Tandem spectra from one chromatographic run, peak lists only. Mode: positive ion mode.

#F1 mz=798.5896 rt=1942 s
peakList = [(208.000,9),(270.317,7),(358.352,14),(374.383,7),(409.377,8),(515.914,6),(532.160,10),(591.767,13),(613.701,19),(619.310,5),(657.613,12),(669.422,7),(685.705,5),(686.619,6),(700.898,13),(711.518,40),(713.683,11),(724.589,8),(735.636,10),(738.966,12),(739.611,76),(740.719,24),(755.682,6),(762.490,21),(766.748,15),(780.726,59),(781.534,10),(798.590,100)]

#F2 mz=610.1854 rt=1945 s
peakList = [(149.045,16),(167.055,5),(221.084,25),(239.094,16),(266.999,3),(281.051,12),(285.009,26),(299.061,20),(344.976,4),(355.069,100),(400.984,11),(415.036,10),(418.995,8)]

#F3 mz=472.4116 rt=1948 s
peakList = [(252.182,5),(332.227,3),(345.211,51),(346.199,100),(387.161,4),(416.265,7),(417.235,25),(419.247,4),(437.342,5),(454.418,20),(455.400,24)]

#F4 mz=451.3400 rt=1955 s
peakList = [(169.214,6),(219.246,3),(391.297,13),(392.436,15),(393.458,5),(395.396,5),(405.355,7),(415.509,10),(419.466,6),(433.467,100),(434.504,9)]

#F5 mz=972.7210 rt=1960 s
peakList = [(227.212,100),(228.221,3),(255.316,4),(271.319,5),(359.314,8),(954.530,4),(955.831,14)]

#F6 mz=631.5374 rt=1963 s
peakList = [(365.300,3),(476.482,7),(477.466,17),(519.519,31),(520.506,100),(614.685,8),(615.582,3)]

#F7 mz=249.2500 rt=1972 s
peakList = [(118.135,22),(132.140,100),(207.122,4),(231.190,13)]

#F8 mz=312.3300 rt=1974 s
peakList = [(311.315,14),(312.118,1),(312.172,1),(312.184,1),(312.221,1),(312.238,1),(312.254,1),(312.326,100),(312.361,20)]

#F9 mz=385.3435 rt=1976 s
peakList = [(217.123,8),(329.204,9),(367.273,100)]

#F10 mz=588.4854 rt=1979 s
peakList = [(324.244,6),(376.249,4),(457.447,8),(458.397,7),(469.453,6),(475.947,6),(483.492,13),(488.927,9),(501.314,6),(503.259,7),(512.455,7),(515.576,5),(525.256,8),(528.311,16),(529.575,10),(530.479,56),(531.521,9),(532.453,5),(543.663,12),(545.496,9),(546.695,5),(547.482,9),(552.485,8),(553.397,6),(556.472,4),(565.322,5),(570.528,100),(571.501,46)]

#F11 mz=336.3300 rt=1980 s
peakList = [(184.142,4),(198.206,4),(212.197,6),(224.243,3),(226.247,4),(240.276,5),(252.247,4),(254.258,4),(266.303,4),(280.300,4),(301.330,34),(318.317,9),(319.333,100)]

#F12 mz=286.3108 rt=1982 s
peakList = [(177.134,12),(226.202,5),(230.161,3),(251.113,3),(268.248,100),(269.185,30)]

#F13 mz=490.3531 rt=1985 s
peakList = [(151.154,5),(273.094,10),(324.311,7),(329.237,13),(406.426,4),(432.468,5),(434.364,13),(454.445,3),(455.341,19),(473.400,100)]

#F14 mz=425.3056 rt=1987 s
peakList = [(219.197,7),(267.208,8),(281.237,3),(313.288,6),(323.295,9),(341.327,17),(365.376,8),(367.376,5),(368.420,5),(369.297,100),(381.355,15),(389.427,4),(397.470,11),(407.473,45),(408.439,7)]

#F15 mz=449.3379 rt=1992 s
peakList = [(337.139,4),(347.380,4),(361.365,3),(375.336,4),(389.462,19),(391.338,12),(392.381,4),(393.329,7),(405.474,5),(413.403,10),(417.513,4),(419.501,4),(431.467,100),(432.275,12),(433.196,8)]

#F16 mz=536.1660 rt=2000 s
peakList = [(104.107,8),(147.065,4),(149.045,68),(167.055,19),(181.026,4),(184.073,6),(221.084,11),(223.063,8),(225.043,9),(239.095,7),(240.099,3),(281.051,61),(299.062,100),(326.966,7),(341.017,7),(344.976,35),(359.029,14),(415.036,15)]

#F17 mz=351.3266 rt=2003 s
peakList = [(95.086,48),(97.101,31),(109.101,55),(111.117,22),(112.076,15),(113.060,39),(123.081,14),(123.117,62),(137.096,16),(137.132,82),(141.091,46),(151.112,16),(151.148,32),(155.107,14),(165.127,32),(165.164,24),(179.143,21),(179.179,18),(183.138,100),(193.158,18),(197.153,17),(207.174,24),(221.190,17),(225.185,13),(249.221,22),(315.305,14),(333.315,56),(351.322,63)]

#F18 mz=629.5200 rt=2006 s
peakList = [(363.397,6),(431.387,10),(475.478,19),(476.489,24),(487.455,4),(501.489,3),(517.477,51),(518.446,100),(543.563,10),(558.560,3),(615.583,6)]

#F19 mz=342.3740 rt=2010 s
peakList = [(282.304,11),(314.350,11),(324.326,33),(325.286,4),(342.372,100)]

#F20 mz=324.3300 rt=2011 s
peakList = [(97.058,6),(111.137,4),(125.140,4),(137.165,3),(142.149,4),(151.172,4),(184.204,6),(212.167,9),(226.208,11),(240.273,11),(254.269,11),(266.278,3),(282.326,24),(289.320,51),(305.306,4),(306.246,17),(307.309,100)]

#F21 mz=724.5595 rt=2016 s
peakList = [(105.913,5),(106.884,6),(146.982,9),(161.856,5),(171.138,10),(184.074,18),(199.169,17),(212.915,6),(222.088,5),(227.201,10),(255.233,9),(292.807,6),(293.058,6),(305.056,26),(340.353,10),(361.121,36),(364.366,7),(397.876,6),(431.196,13),(518.401,12),(546.862,7),(561.500,6),(630.529,100),(692.488,9)]

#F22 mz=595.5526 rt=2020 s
peakList = [(228.242,4),(231.058,3),(253.146,3),(286.193,100),(511.324,4),(519.519,35),(521.437,4),(535.354,9),(537.487,8),(539.370,16),(559.441,3),(576.866,4),(577.542,22),(578.610,8)]

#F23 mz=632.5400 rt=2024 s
peakList = [(476.480,7),(477.460,15),(478.478,9),(518.445,8),(519.473,57),(520.483,100),(614.517,3),(617.632,3)]

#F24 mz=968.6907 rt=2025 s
peakList = [(111.044,3),(171.138,22),(199.169,5),(227.201,100),(255.232,5),(283.263,24)]

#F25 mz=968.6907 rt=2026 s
peakList = [(227.217,100),(283.272,40),(496.237,3),(787.724,4),(843.760,6),(883.846,3),(884.712,4),(899.813,8),(950.497,6),(951.779,25)]

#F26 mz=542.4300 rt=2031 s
peakList = [(123.117,35),(124.120,20),(125.124,2),(283.263,4),(284.266,4),(285.270,2),(300.290,4),(301.293,5),(302.296,3),(340.321,34),(341.324,69),(342.327,57),(367.340,3),(368.344,3),(542.430,100)]

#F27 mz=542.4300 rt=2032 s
peakList = [(283.334,3),(284.284,6),(285.333,3),(301.343,4),(340.375,51),(341.364,100),(342.373,69),(423.461,3),(424.447,4),(524.440,4)]

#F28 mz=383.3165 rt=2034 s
peakList = [(81.061,5),(95.051,10),(97.134,12),(111.104,9),(115.086,6),(116.070,3),(123.153,10),(137.113,12),(151.137,10),(171.161,4),(185.144,3),(239.262,4),(267.292,100),(271.338,7),(281.215,3),(295.280,5),(323.383,22),(325.367,6),(327.227,13),(341.277,10),(347.363,7),(355.405,14),(365.384,84),(366.320,10)]

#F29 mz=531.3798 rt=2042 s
peakList = [(341.352,4),(419.325,6),(471.428,6),(473.476,10),(475.350,100),(489.407,6),(495.481,6),(513.480,40),(514.526,11)]

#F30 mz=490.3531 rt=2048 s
peakList = [(151.139,7),(329.182,14),(378.322,6),(430.431,4),(434.267,3),(454.447,3),(455.349,21),(473.375,100)]

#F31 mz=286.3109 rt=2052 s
peakList = [(97.105,3),(123.091,3),(168.185,4),(177.151,19),(226.265,6),(227.236,5),(228.195,4),(241.220,4),(250.231,3),(251.228,6),(268.257,100),(269.162,54)]

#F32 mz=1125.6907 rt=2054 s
peakList = [(403.730,12),(484.267,19),(509.385,20),(606.521,17),(685.487,13),(723.819,13),(791.067,16),(857.636,27),(862.790,14),(869.624,16),(897.668,17),(944.971,24),(957.888,22),(965.679,15),(981.893,12),(1006.304,13),(1024.693,27),(1040.807,38),(1053.901,15),(1058.690,30),(1065.777,22),(1068.672,17),(1083.752,20),(1094.134,12),(1096.005,21),(1107.679,100),(1108.461,39),(1110.971,20)]

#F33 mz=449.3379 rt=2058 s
peakList = [(123.033,5),(151.166,3),(309.220,3),(347.397,4),(349.324,4),(361.316,3),(375.412,7),(389.355,20),(391.375,7),(393.181,5),(403.420,5),(413.490,7),(417.437,7),(430.814,8),(431.461,100),(433.208,5)]

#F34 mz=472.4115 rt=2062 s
peakList = [(191.170,3),(230.179,5),(248.177,7),(285.314,4),(341.239,3),(342.259,3),(345.345,10),(346.287,12),(386.387,4),(387.257,5),(395.277,5),(397.205,3),(399.448,6),(412.369,9),(413.439,4),(414.382,5),(416.348,7),(417.366,14),(418.427,3),(419.407,6),(427.310,4),(430.372,4),(436.440,9),(437.365,12),(440.413,8),(454.398,58),(455.350,100),(463.753,4)]

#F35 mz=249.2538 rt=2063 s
peakList = [(118.147,29),(132.120,100),(132.847,4),(221.209,3),(231.192,19)]

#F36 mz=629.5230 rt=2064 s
peakList = [(363.274,2),(431.337,18),(461.335,3),(475.399,7),(487.399,3),(517.397,37),(543.461,8),(557.477,1),(614.498,2),(629.521,100)]

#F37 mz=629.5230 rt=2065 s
peakList = [(364.347,3),(431.399,20),(461.411,5),(475.492,5),(487.495,8),(517.465,100),(543.540,15)]

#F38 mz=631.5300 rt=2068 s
peakList = [(432.409,8),(433.434,8),(476.484,9),(477.558,7),(489.488,3),(517.653,6),(518.514,44),(519.484,100),(545.574,8),(613.590,3)]

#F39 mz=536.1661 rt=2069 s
peakList = [(149.045,54),(167.055,17),(221.084,11),(223.063,10),(225.042,5),(239.095,7),(281.051,59),(299.061,100),(326.965,6),(341.017,8),(344.976,25),(359.028,16),(415.036,39)]

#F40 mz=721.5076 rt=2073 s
peakList = [(109.102,5),(123.876,3),(150.151,5),(184.073,100),(185.077,9),(255.119,5),(304.828,3),(357.147,4),(440.391,3),(443.224,4),(500.148,4),(562.981,4)]

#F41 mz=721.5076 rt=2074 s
peakList = [(184.171,26),(397.204,10),(423.298,13),(461.414,11),(547.368,10),(571.441,40),(597.513,15),(604.781,12),(606.622,46),(607.558,10),(609.663,13),(622.405,18),(623.638,13),(633.620,18),(645.524,20),(647.567,12),(661.646,28),(662.448,17),(663.591,45),(676.607,11),(677.530,14),(685.535,12),(686.245,11),(689.540,13),(702.676,24),(703.674,100),(704.637,44),(709.990,10)]

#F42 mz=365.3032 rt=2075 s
peakList = [(111.130,4),(123.104,7),(137.141,6),(151.169,8),(165.121,7),(169.218,6),(183.104,4),(193.179,6),(197.152,4),(203.203,3),(207.174,5),(211.237,4),(225.197,7),(235.261,4),(249.294,5),(253.316,6),(263.332,8),(267.335,8),(277.322,4),(281.299,12),(289.332,3),(291.204,6),(295.306,5),(305.303,8),(309.326,13),(329.338,17),(347.349,100),(348.331,7)]

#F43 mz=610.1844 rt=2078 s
peakList = [(149.045,17),(167.055,5),(221.084,25),(239.095,16),(266.999,3),(281.051,13),(285.009,27),(299.062,21),(344.976,4),(355.070,100),(400.985,11),(415.036,9),(418.995,7)]

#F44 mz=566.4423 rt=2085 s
peakList = [(211.250,5),(311.244,10),(369.361,41),(448.432,5),(450.342,4),(453.245,5),(459.355,4),(481.374,9),(484.245,4),(485.402,5),(492.531,6),(493.520,5),(503.517,6),(504.561,5),(505.838,7),(506.588,12),(507.395,9),(508.507,10),(510.532,4),(511.484,19),(513.588,8),(521.577,9),(523.667,5),(530.521,7),(531.570,15),(534.517,7),(548.483,100),(549.559,66)]

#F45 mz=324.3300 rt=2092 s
peakList = [(86.037,8),(95.107,8),(109.109,5),(169.055,6),(184.067,7),(198.181,16),(212.206,16),(221.066,7),(226.211,27),(240.299,35),(253.272,16),(254.183,32),(264.112,6),(268.302,35),(278.203,6),(282.262,100),(288.248,6),(306.282,58),(307.317,60)]

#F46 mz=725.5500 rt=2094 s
peakList = [(582.522,3),(627.627,18),(629.596,100),(630.590,10),(631.602,33),(651.603,6),(665.612,3),(666.590,5),(667.614,5),(707.516,5),(708.587,9)]

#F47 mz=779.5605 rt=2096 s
peakList = [(231.128,16),(380.680,12),(386.440,13),(457.864,12),(473.461,12),(515.571,26),(531.587,12),(576.457,15),(594.754,15),(629.676,18),(630.465,16),(638.342,25),(679.296,17),(685.733,20),(693.982,15),(694.615,12),(703.705,46),(705.650,26),(719.691,36),(720.635,15),(721.653,100),(734.456,11),(745.426,14),(749.509,13),(752.654,12),(760.703,16),(761.544,72),(762.656,60)]

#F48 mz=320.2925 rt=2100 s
peakList = [(110.135,10),(123.146,24),(125.134,19),(137.164,26),(138.147,13),(151.154,23),(157.125,8),(165.196,8),(169.096,11),(175.224,9),(181.058,10),(194.069,19),(205.180,8),(207.163,18),(217.231,7),(220.220,11),(221.231,20),(222.235,11),(236.264,8),(243.969,9),(247.088,9),(259.255,10),(279.163,9),(284.297,18),(285.246,10),(301.263,23),(302.203,100),(303.288,39)]

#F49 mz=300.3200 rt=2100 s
peakList = [(299.243,1),(299.314,63),(299.350,22),(300.091,1),(300.184,1),(300.214,1),(300.267,3),(300.317,100)]

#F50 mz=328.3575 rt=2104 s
peakList = [(298.359,100),(310.330,60),(311.244,9)]

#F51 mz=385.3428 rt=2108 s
peakList = [(97.019,17),(131.084,7),(173.222,8),(176.150,28),(180.160,40),(181.089,8),(192.204,5),(208.248,11),(209.228,17),(210.167,37),(217.153,9),(225.157,7),(226.209,18),(227.219,17),(241.281,5),(243.209,45),(255.213,10),(259.279,7),(271.259,5),(283.232,6),(301.313,7),(311.335,11),(327.271,6),(329.245,9),(339.337,19),(343.404,22),(367.302,100),(368.346,14)]

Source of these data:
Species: Homo sapiens
Instrument: LTQ Orbitrap Velos
Study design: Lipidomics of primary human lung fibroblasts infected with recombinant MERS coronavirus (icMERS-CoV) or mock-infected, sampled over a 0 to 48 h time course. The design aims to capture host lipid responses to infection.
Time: 36 h
Method: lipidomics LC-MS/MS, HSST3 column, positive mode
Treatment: mock infection (control)
Material: primary lung fibroblasts
Project: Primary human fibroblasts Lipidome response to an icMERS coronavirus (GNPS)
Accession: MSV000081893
